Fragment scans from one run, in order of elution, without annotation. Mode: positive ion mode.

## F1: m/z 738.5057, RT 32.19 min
{207.7625, 4} / {284.0672, 11} / {287.9971, 4} / {370.6878, 4} / {389.7558, 9} / {436.6675, 3} /
{448.6754, 6} / {526.4133, 3} / {537.7473, 6} / {575.5031, 13} / {576.5093, 5} / {582.4976, 3} /
{584.2205, 4} / {597.4868, 100} / {598.4894, 36} / {615.4943, 4} / {617.4471, 4} / {646.0887, 7} /
{695.4633, 70} / {696.4676, 23} / {703.6075, 4} / {715.9411, 4}

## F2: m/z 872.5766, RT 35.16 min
{533.2550, 16} / {534.2587, 6} / {592.2684, 6} / {593.2761, 100} / {594.2794, 31}

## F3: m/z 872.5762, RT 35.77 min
{533.2557, 19} / {534.2592, 7} / {592.2696, 5} / {593.2766, 100} / {594.2800, 33}

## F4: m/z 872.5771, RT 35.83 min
{533.2556, 17} / {534.2592, 6} / {592.2690, 5} / {593.2766, 100} / {594.2800, 32}

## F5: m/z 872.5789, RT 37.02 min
{533.2560, 20} / {534.2596, 6} / {592.2703, 6} / {593.2771, 100} / {594.2804, 31}

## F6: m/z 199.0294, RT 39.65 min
{88.1176, 3} / {96.1306, 4} / {157.0998, 3} / {158.0027, 100} / {171.1550, 3} / {176.0133, 48}

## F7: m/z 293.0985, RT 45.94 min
{132.0656, 26} / {142.9100, 3} / {160.0604, 100} / {161.0641, 6} / {196.8490, 3} / {247.0928, 9} /
{249.9763, 3} / {284.0662, 12}

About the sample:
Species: Pseudomonas
Strain: KRD198
Project: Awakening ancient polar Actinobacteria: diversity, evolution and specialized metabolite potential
